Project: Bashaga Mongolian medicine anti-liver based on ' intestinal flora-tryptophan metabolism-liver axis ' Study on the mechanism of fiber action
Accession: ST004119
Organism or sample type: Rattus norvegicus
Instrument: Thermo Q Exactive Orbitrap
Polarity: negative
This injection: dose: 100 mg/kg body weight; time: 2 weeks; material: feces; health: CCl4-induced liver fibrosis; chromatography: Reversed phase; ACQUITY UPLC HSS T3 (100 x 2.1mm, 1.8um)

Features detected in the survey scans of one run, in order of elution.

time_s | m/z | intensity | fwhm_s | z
224 | 443.0981 | 2.8e5 | 8 | -
224 | 377.1612 | 2.7e5 | 21 | -
224 | 530.2532 | 2.3e5 | 15 | -
224 | 244.0695 | 2.1e5 | 15 | -
224 | 341.1026 | 1.6e5 | 11 | -
224 | 303.1809 | 1.6e5 | 17 | -
224 | 382.2316 | 1.2e5 | 23 | -
226 | 263.0956 | 4.9e5 | 13 | -
226 | 419.2107 | 4.8e5 | 17 | -
226 | 283.1186 | 4.2e5 | 15 | -
226 | 429.1584 | 4.2e5 | 21 | -
226 | 313.1655 | 3.7e5 | 25 | -
226 | 305.1167 | 3.2e5 | 8 | -
226 | 347.2073 | 3.0e5 | 21 | -
226 | 613.1916 | 2.9e5 | 13 | -
226 | 513.3070 | 2.8e5 | 17 | -
226 | 324.0002 | 2.4e5 | 8 | -
226 | 543.3177 | 2.2e5 | 34 | -
226 | 511.2906 | 2.2e5 | 21 | -
226 | 383.2439 | 2.1e5 | 15 | -
226 | 541.3019 | 2.1e5 | 21 | -
226 | 445.1898 | 1.8e5 | 8 | -
226 | 255.1235 | 1.8e5 | 34 | -
226 | 429.1949 | 1.7e5 | 17 | -
226 | 545.3326 | 1.5e5 | 25 | -
226 | 515.3221 | 1.5e5 | 15 | -
226 | 540.3247 | 1.3e5 | 49 | -
228 | 431.1739 | 5.2e5 | 28 | -
228 | 495.2961 | 5.1e5 | 23 | -
228 | 299.0957 | 4.9e5 | 8 | -
228 | 424.1247 | 4.3e5 | 19 | 1
228 | 357.1917 | 4.0e5 | 28 | -
228 | 311.1499 | 3.9e5 | 15 | -
228 | 449.1842 | 3.8e5 | 19 | -
228 | 619.2774 | 3.4e5 | 8 | -
228 | 309.1012 | 3.1e5 | 19 | -
228 | 247.1548 | 3.1e5 | 8 | -
228 | 541.2471 | 3.0e5 | 28 | -
228 | 571.2552 | 3.0e5 | 19 | -
228 | 499.2002 | 2.9e5 | 36 | -
228 | 410.1932 | 2.7e5 | 8 | -
228 | 355.0854 | 2.7e5 | 8 | -
228 | 229.1076 | 2.7e5 | 21 | -
228 | 617.2992 | 2.6e5 | 23 | -
228 | 447.1686 | 2.5e5 | 26 | -
228 | 327.1810 | 2.4e5 | 30 | -
228 | 555.3534 | 2.4e5 | 32 | -
228 | 425.2180 | 2.3e5 | 32 | -
228 | 375.2023 | 2.3e5 | 19 | -
228 | 430.2806 | 2.2e5 | 8 | -
228 | 417.2123 | 2.1e5 | 21 | -
228 | 557.2418 | 2.0e5 | 21 | -
228 | 331.1760 | 2.0e5 | 38 | -
228 | 465.1794 | 2.0e5 | 21 | -
228 | 401.1634 | 1.9e5 | 30 | -
228 | 273.1343 | 1.9e5 | 13 | -
228 | 489.2702 | 1.7e5 | 15 | -
228 | 228.0744 | 1.7e5 | 30 | -
228 | 590.3007 | 1.7e5 | 10 | -
228 | 463.1630 | 1.7e5 | 15 | -
228 | 329.1603 | 1.7e5 | 19 | -
228 | 227.0918 | 1.7e5 | 15 | -
228 | 437.3017 | 1.6e5 | 13 | -
228 | 429.2490 | 1.6e5 | 15 | -
228 | 439.2358 | 1.5e5 | 15 | -
228 | 417.1577 | 1.5e5 | 15 | -
228 | 635.3095 | 1.4e5 | 15 | -
228 | 406.2079 | 1.4e5 | 15 | -
228 | 315.0900 | 1.4e5 | 15 | -
228 | 327.1447 | 1.4e5 | 23 | -
228 | 539.2860 | 1.4e5 | 17 | -
228 | 283.0850 | 1.3e5 | 13 | -
230 | 405.2491 | 5.0e5 | 19 | -
230 | 127.0752 | 4.9e5 | 9 | -
230 | 351.2175 | 4.9e5 | 45 | -
230 | 241.1440 | 4.8e5 | 15 | -
230 | 315.1812 | 4.5e5 | 26 | -
230 | 433.1896 | 4.5e5 | 30 | -
230 | 503.2322 | 4.3e5 | 17 | -
230 | 615.2079 | 4.3e5 | 11 | -
230 | 381.1585 | 4.0e5 | 17 | -
230 | 337.1326 | 3.9e5 | 15 | -
230 | 633.2443 | 3.7e5 | 9 | -
230 | 335.1167 | 3.6e5 | 21 | -
230 | 553.3384 | 3.4e5 | 19 | -
230 | 239.1283 | 3.2e5 | 15 | -
230 | 467.1346 | 3.2e5 | 8 | -
230 | 543.2628 | 3.1e5 | 23 | -
230 | 437.2209 | 3.0e5 | 15 | -
230 | 193.0496 | 3.0e5 | 13 | -
230 | 414.0804 | 3.0e5 | 8 | -
230 | 333.1373 | 2.9e5 | 19 | -
230 | 349.1323 | 2.8e5 | 26 | -
230 | 599.1766 | 2.8e5 | 8 | -
230 | 545.2786 | 2.7e5 | 26 | -
230 | 261.1128 | 2.7e5 | 17 | -
230 | 603.3203 | 2.7e5 | 41 | -
230 | 399.2019 | 2.6e5 | 15 | -
230 | 282.0853 | 2.5e5 | 19 | -
230 | 451.2005 | 2.5e5 | 28 | -
